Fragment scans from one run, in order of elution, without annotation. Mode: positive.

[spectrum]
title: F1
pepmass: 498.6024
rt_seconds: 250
115.073(25)
119.046(27)
165.059(31)
177.060(25)
196.905(29)
221.142(32)
223.066(26)
229.121(34)
239.149(27)
278.825(27)
284.138(29)
322.191(26)
331.193(32)
341.066(40)
367.160(27)
404.212(27)
429.106(25)
483.214(25)
489.953(34)
491.941(34)
496.949(36)
498.596(100)

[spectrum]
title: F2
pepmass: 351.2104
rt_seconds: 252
81.068(26)
115.009(23)
159.117(21)
165.976(26)
178.074(31)
184.235(22)
192.109(23)
195.144(23)
209.078(24)
211.077(22)
235.073(26)
237.072(25)
243.111(22)
247.125(21)
271.794(26)
286.138(28)
298.197(23)
306.145(22)
311.851(22)
313.667(29)
331.330(29)
349.197(100)

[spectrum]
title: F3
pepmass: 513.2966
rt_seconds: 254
123.080(78)
199.126(68)
209.109(74)
231.131(66)
276.163(100)
303.191(65)
307.130(68)
316.850(91)
320.178(88)
323.178(69)
345.121(65)
367.239(71)
369.233(71)
412.247(82)
428.187(100)
447.030(86)
453.280(68)
476.482(72)
494.714(66)
497.272(94)
506.304(74)
511.206(71)

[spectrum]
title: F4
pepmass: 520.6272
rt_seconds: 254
102.067(39)
177.105(38)
198.057(46)
199.123(100)
202.109(43)
215.133(40)
221.141(48)
222.138(40)
260.826(56)
265.164(39)
271.151(39)
275.951(39)
323.869(41)
344.881(51)
405.181(44)
417.289(40)
475.483(44)
485.948(60)
499.182(39)
517.943(45)
518.617(71)
520.622(72)

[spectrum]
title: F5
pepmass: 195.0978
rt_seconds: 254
125.020(13)
130.172(13)
161.061(30)
179.068(13)
190.103(4)
193.089(11)
193.128(33)
195.096(100)

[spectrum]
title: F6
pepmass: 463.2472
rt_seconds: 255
151.052(12)
165.016(12)
195.088(12)
205.076(13)
252.134(14)
263.081(12)
264.122(12)
293.149(13)
303.094(18)
305.069(12)
341.059(13)
351.223(14)
367.209(13)
379.655(16)
390.359(15)
407.203(20)
425.218(17)
435.138(18)
437.254(13)
449.297(15)
461.281(16)
463.250(100)

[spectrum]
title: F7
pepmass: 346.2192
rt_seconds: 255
95.087(40)
116.068(37)
118.067(42)
125.066(60)
127.120(44)
143.984(59)
163.111(43)
164.084(59)
193.155(46)
230.137(100)
267.190(56)
275.194(48)
278.898(45)
282.142(38)
283.115(38)
308.195(46)
311.032(37)
313.107(38)
313.188(49)
333.067(37)
344.153(52)
346.216(78)

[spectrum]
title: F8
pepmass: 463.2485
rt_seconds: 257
111.077(9)
149.055(10)
155.066(12)
181.087(11)
205.087(9)
221.120(9)
261.105(12)
289.314(9)
309.146(10)
310.116(10)
315.120(11)
325.130(9)
359.148(9)
369.202(9)
393.211(10)
403.127(9)
429.286(9)
447.269(9)
449.739(14)
461.182(9)
461.239(14)
463.247(100)

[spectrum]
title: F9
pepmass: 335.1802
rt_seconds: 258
85.953(17)
104.973(16)
121.965(13)
134.033(15)
167.069(14)
191.138(23)
214.161(20)
219.144(20)
223.134(15)
241.119(16)
252.867(14)
275.157(17)
285.077(14)
297.238(15)
303.121(15)
305.131(18)
314.170(23)
315.039(16)
315.169(18)
316.025(15)
319.189(17)
335.182(100)

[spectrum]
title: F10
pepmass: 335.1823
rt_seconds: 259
113.060(14)
178.084(13)
207.796(11)
209.112(11)
237.072(17)
241.104(17)
263.129(9)
272.125(11)
289.216(9)
291.301(16)
299.133(5)
333.158(5)
333.199(12)
335.180(100)

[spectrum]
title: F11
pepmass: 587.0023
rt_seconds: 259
177.055(47)
221.141(100)
234.085(48)
243.129(54)
276.158(48)
287.172(57)
302.176(56)
326.712(46)
346.087(61)
364.207(49)
373.894(50)
383.738(53)
395.177(50)
411.229(49)
459.274(51)
515.829(55)
524.271(47)
541.264(62)
585.012(47)
585.296(51)
585.338(91)
586.994(92)

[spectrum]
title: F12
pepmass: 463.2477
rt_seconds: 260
91.059(8)
118.041(10)
123.042(10)
185.106(11)
236.127(9)
251.130(10)
251.160(14)
261.090(8)
268.030(8)
330.913(8)
384.108(8)
386.820(8)
409.056(8)
417.184(8)
445.202(9)
447.717(11)
449.749(10)
449.977(12)
451.223(8)
461.213(8)
461.277(22)
463.250(100)

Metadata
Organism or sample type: Homo sapiens
Acquired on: maXis
Method: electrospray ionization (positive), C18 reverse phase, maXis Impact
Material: skin swab
Clinical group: healthy
Extract: ethanol-water (1:1)
Title: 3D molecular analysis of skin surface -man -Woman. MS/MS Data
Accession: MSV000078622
